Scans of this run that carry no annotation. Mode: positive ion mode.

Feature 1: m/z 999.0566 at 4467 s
mass=982.0598 intensity=100
mass=243.1739 intensity=86
mass=123.1163 intensity=54
mass=943.9142 intensity=51
mass=109.1007 intensity=51
mass=97.1017 intensity=39
mass=597.0974 intensity=39
mass=986.1974 intensity=38
mass=375.3186 intensity=36
mass=649.9991 intensity=32
mass=863.2330 intensity=31
mass=393.1918 intensity=30
mass=150.8443 intensity=30
mass=195.2412 intensity=29

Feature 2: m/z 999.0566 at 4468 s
mass=982.2429 intensity=100
mass=983.2717 intensity=17
mass=964.2628 intensity=12
mass=944.1693 intensity=10
mass=940.2920 intensity=8
mass=968.2054 intensity=5
mass=954.2917 intensity=5
mass=972.2483 intensity=4
mass=984.1672 intensity=3
mass=966.2657 intensity=3
mass=965.3585 intensity=3
mass=942.3915 intensity=3
mass=922.4845 intensity=3
mass=943.1451 intensity=3

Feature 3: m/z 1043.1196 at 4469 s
mass=1043.1160 intensity=100
mass=1025.1040 intensity=16
mass=687.6266 intensity=16
mass=743.6948 intensity=15
mass=109.1007 intensity=11
mass=986.9929 intensity=9
mass=97.1015 intensity=8
mass=121.1003 intensity=7
mass=95.0855 intensity=7
mass=737.2177 intensity=7
mass=936.8871 intensity=6
mass=183.9496 intensity=6
mass=532.7894 intensity=6
mass=534.8682 intensity=6

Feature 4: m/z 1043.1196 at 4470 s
mass=1025.2379 intensity=100
mass=687.7862 intensity=50
mass=1026.2183 intensity=46
mass=743.8245 intensity=43
mass=715.8197 intensity=40
mass=996.1731 intensity=28
mass=987.1276 intensity=19
mass=603.6917 intensity=13
mass=771.9430 intensity=9
mass=1007.3146 intensity=9
mass=741.9323 intensity=8
mass=1008.2380 intensity=7
mass=769.8602 intensity=7
mass=983.1403 intensity=6

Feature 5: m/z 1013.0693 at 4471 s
mass=995.2152 intensity=100
mass=957.1404 intensity=48
mass=996.1664 intensity=14
mass=977.3033 intensity=8
mass=953.2230 intensity=5
mass=746.9355 intensity=5
mass=981.2728 intensity=5
mass=967.3214 intensity=4
mass=956.3142 intensity=4
mass=939.4302 intensity=3
mass=978.3529 intensity=3
mass=969.1626 intensity=3
mass=958.0668 intensity=3
mass=985.3218 intensity=3

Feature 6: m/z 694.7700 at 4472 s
mass=676.0330 intensity=100
mass=677.0397 intensity=13

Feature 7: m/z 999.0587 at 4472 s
mass=942.9166 intensity=100
mass=284.2954 intensity=73
mass=109.1013 intensity=66
mass=747.5117 intensity=62
mass=123.1164 intensity=60
mass=746.5238 intensity=59
mass=981.0623 intensity=54
mass=677.8894 intensity=43
mass=393.6684 intensity=36
mass=734.5175 intensity=36
mass=871.0862 intensity=36
mass=532.9997 intensity=36
mass=881.8092 intensity=34
mass=144.0229 intensity=32

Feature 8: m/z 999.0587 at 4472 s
mass=981.1886 intensity=100
mass=943.1415 intensity=15
mass=963.1294 intensity=14
mass=982.2250 intensity=9
mass=939.2728 intensity=8
mass=967.3094 intensity=4
mass=964.2133 intensity=3
mass=941.3976 intensity=3
mass=957.2600 intensity=3
mass=925.2705 intensity=3
mass=284.3079 intensity=2
mass=942.1716 intensity=2
mass=955.2245 intensity=2
mass=746.9572 intensity=2

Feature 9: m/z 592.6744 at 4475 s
mass=592.6741 intensity=100
mass=591.6635 intensity=30
mass=592.4721 intensity=1
mass=592.9086 intensity=1
mass=592.8630 intensity=1
mass=592.5117 intensity=1
mass=592.4269 intensity=1
mass=592.3851 intensity=1
mass=592.2989 intensity=1

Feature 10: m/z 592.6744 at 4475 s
mass=574.6279 intensity=100

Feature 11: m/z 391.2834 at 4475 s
mass=149.0655 intensity=100
mass=279.1887 intensity=83
mass=113.1088 intensity=33
mass=167.0609 intensity=22
mass=261.0517 intensity=19
mass=71.0969 intensity=13
mass=373.3941 intensity=8
mass=374.3423 intensity=2
mass=280.0014 intensity=2

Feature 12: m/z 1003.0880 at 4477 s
mass=1003.0770 intensity=100
mass=985.0817 intensity=12
mass=203.1429 intensity=11
mass=184.0736 intensity=6
mass=109.1022 intensity=6
mass=97.1010 intensity=5
mass=250.8405 intensity=5
mass=530.4372 intensity=4
mass=296.1562 intensity=4
mass=656.3167 intensity=4
mass=832.0094 intensity=4
mass=680.2962 intensity=4
mass=106.9528 intensity=4
mass=922.1222 intensity=4

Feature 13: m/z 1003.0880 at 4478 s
mass=985.2612 intensity=100
mass=968.2325 intensity=16
mass=986.3004 intensity=15
mass=947.3607 intensity=13
mass=634.9253 intensity=8
mass=967.2808 intensity=6
mass=950.1649 intensity=6
mass=915.1311 intensity=6
mass=971.1896 intensity=5
mass=961.3043 intensity=5
mass=891.1523 intensity=5
mass=925.6094 intensity=5
mass=678.8615 intensity=5
mass=747.0499 intensity=4

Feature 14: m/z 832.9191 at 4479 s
mass=832.9216 intensity=100
mass=300.3258 intensity=23
mass=356.3887 intensity=11
mass=328.3574 intensity=10
mass=272.2949 intensity=8
mass=296.3311 intensity=5
mass=814.9101 intensity=5
mass=282.3157 intensity=3
mass=352.3925 intensity=2
mass=268.3000 intensity=2
mass=324.3618 intensity=2
mass=338.3782 intensity=1
mass=666.7283 intensity=1
mass=310.3465 intensity=1

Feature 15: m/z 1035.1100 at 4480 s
mass=978.8818 intensity=100
mass=665.7320 intensity=51
mass=664.7271 intensity=33
mass=1017.0294 intensity=20
mass=922.8112 intensity=19
mass=123.1165 intensity=17
mass=106.9100 intensity=16
mass=787.3277 intensity=16
mass=184.0743 intensity=16
mass=965.9828 intensity=16
mass=498.4210 intensity=15
mass=285.7527 intensity=14
mass=567.3341 intensity=14
mass=660.3612 intensity=14

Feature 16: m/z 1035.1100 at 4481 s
mass=1017.2964 intensity=100
mass=979.0684 intensity=72
mass=665.9245 intensity=35
mass=664.9579 intensity=24
mass=1018.0955 intensity=12
mass=1016.6069 intensity=11
mass=1001.3505 intensity=11
mass=977.1466 intensity=9
mass=989.2615 intensity=9
mass=1002.0602 intensity=9
mass=1000.1815 intensity=9
mass=978.1865 intensity=8
mass=909.1805 intensity=8
mass=937.1959 intensity=8

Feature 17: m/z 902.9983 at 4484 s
mass=886.1147 intensity=100
mass=885.2057 intensity=92
mass=666.8889 intensity=46
mass=884.2196 intensity=38
mass=603.6918 intensity=37
mass=594.7900 intensity=20
mass=665.8541 intensity=15
mass=590.8640 intensity=10
mass=547.8109 intensity=9
mass=589.7667 intensity=9
mass=845.0775 intensity=8
mass=576.7648 intensity=8
mass=650.9626 intensity=8
mass=591.8553 intensity=6

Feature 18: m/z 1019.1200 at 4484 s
mass=505.6164 intensity=100
mass=439.1780 intensity=88
mass=454.2566 intensity=78
mass=254.2525 intensity=78
mass=249.9964 intensity=77
mass=652.8193 intensity=75
mass=264.9848 intensity=73
mass=269.0500 intensity=72
mass=381.2473 intensity=71
mass=125.1332 intensity=70

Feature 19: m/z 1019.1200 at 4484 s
mass=1001.2896 intensity=100
mass=964.0264 intensity=15
mass=984.1857 intensity=11
mass=1000.6106 intensity=10
mass=963.0736 intensity=9
mass=983.2618 intensity=9
mass=1002.1948 intensity=5
mass=970.2648 intensity=5
mass=982.4143 intensity=2
mass=966.3027 intensity=2
mass=907.2368 intensity=2

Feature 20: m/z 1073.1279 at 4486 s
mass=1056.1857 intensity=100
mass=1018.0640 intensity=67
mass=1057.2743 intensity=48
mass=1011.3665 intensity=29
mass=1039.3059 intensity=23
mass=1038.3334 intensity=11
mass=1019.1030 intensity=10
mass=1021.2449 intensity=10
mass=1014.2319 intensity=7
mass=817.9260 intensity=7
mass=1032.2568 intensity=6
mass=1010.7345 intensity=6
mass=1016.3199 intensity=6
mass=578.6462 intensity=6

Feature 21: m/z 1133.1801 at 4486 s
mass=1133.1840 intensity=100
mass=1020.9285 intensity=12
mass=1076.9824 intensity=8
mass=404.3166 intensity=5
mass=514.7024 intensity=4
mass=973.8677 intensity=4
mass=315.1045 intensity=4
mass=156.1074 intensity=4
mass=168.9807 intensity=4
mass=461.4142 intensity=4
mass=365.2377 intensity=4
mass=405.0974 intensity=4
mass=115.1410 intensity=4
mass=957.8004 intensity=4

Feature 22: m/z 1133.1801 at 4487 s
mass=1077.1737 intensity=100
mass=1115.2646 intensity=22
mass=1021.1434 intensity=9
mass=1076.2333 intensity=8
mass=580.8545 intensity=4
mass=609.8582 intensity=3
mass=1089.3058 intensity=3
mass=581.8423 intensity=2
mass=1075.4242 intensity=2
mass=1020.4563 intensity=2
mass=1063.3271 intensity=2

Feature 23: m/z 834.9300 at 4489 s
mass=834.9295 intensity=100
mass=300.3261 intensity=13
mass=301.3297 intensity=10
mass=272.2950 intensity=5
mass=357.3919 intensity=5
mass=356.3890 intensity=4
mass=329.3611 intensity=4
mass=816.9190 intensity=4
mass=328.3575 intensity=4
mass=273.2983 intensity=4
mass=296.3312 intensity=3
mass=297.3345 intensity=2
mass=302.3326 intensity=2
mass=358.3953 intensity=1

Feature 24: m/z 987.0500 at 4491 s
mass=970.1824 intensity=100
mass=969.2208 intensity=85
mass=952.2418 intensity=43
mass=968.2666 intensity=33
mass=931.0833 intensity=20
mass=873.1124 intensity=15
mass=951.2213 intensity=13
mass=874.0986 intensity=13
mass=926.9976 intensity=12
mass=899.1509 intensity=12
mass=566.8214 intensity=10
mass=942.3689 intensity=6
mass=957.2406 intensity=6
mass=929.3585 intensity=6

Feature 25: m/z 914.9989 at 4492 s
mass=897.1475 intensity=100
mass=898.1041 intensity=68
mass=880.1667 intensity=26
mass=857.0544 intensity=22
mass=817.0906 intensity=16
mass=859.2034 intensity=11
mass=896.3414 intensity=11
mass=873.1716 intensity=11
mass=858.2330 intensity=11
mass=536.6246 intensity=8
mass=879.1310 intensity=7
mass=855.0560 intensity=7
mass=630.7913 intensity=6
mass=578.8057 intensity=6

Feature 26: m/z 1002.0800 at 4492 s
mass=203.1424 intensity=100
mass=243.1739 intensity=58
mass=244.1762 intensity=42
mass=106.9157 intensity=40
mass=538.5881 intensity=33
mass=97.1011 intensity=30
mass=883.5452 intensity=29
mass=184.0722 intensity=28
mass=149.0944 intensity=28
mass=441.9342 intensity=25
mass=740.2554 intensity=24
mass=90.9779 intensity=24
mass=296.1521 intensity=24
mass=275.3209 intensity=24

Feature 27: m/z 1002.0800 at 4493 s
mass=967.2183 intensity=100
mass=984.1475 intensity=76
mass=985.1771 intensity=41
mass=946.1575 intensity=15
mass=966.4498 intensity=15
mass=928.0129 intensity=14
mass=890.1351 intensity=11
mass=949.1487 intensity=10
mass=944.0110 intensity=6
mass=926.1008 intensity=5
mass=955.2371 intensity=5
mass=677.9178 intensity=5
mass=300.3528 intensity=5
mass=972.3633 intensity=4

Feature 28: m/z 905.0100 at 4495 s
mass=905.0120 intensity=100
mass=885.9912 intensity=9
mass=591.6634 intensity=8
mass=647.7265 intensity=5
mass=886.9929 intensity=4
mass=590.6614 intensity=3
mass=592.6674 intensity=2
mass=646.7221 intensity=2
mass=595.6592 intensity=1
mass=648.7259 intensity=1

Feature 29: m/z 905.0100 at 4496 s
mass=886.1512 intensity=100
mass=887.1758 intensity=95
mass=888.1049 intensity=64
mass=591.7662 intensity=29
mass=647.8556 intensity=16
mass=605.6586 intensity=13
mass=592.7562 intensity=13

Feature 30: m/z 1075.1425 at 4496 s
mass=1020.0814 intensity=100
mass=1058.2120 intensity=92
mass=614.6292 intensity=28
mass=1028.9821 intensity=26
mass=1059.1549 intensity=16
mass=998.8435 intensity=12
mass=1008.2983 intensity=9
mass=1041.3387 intensity=8
mass=1040.1130 intensity=8
mass=1021.1971 intensity=7
mass=964.2003 intensity=6
mass=1015.8870 intensity=6
mass=1018.4048 intensity=6
mass=1030.2849 intensity=5

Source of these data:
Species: Homo sapiens
Acquired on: LTQ Orbitrap Velos
Preparation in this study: MPLEx chloroform/methanol extraction of cell monolayers; lipid (organic) phase analysed by LC-MS/MS on an LTQ Orbitrap Velos, positive mode, HSS T3 column.
Method: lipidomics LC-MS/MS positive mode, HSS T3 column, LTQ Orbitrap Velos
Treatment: mock infection
Material: primary human airway epithelial cells
Time: 36 h
Study: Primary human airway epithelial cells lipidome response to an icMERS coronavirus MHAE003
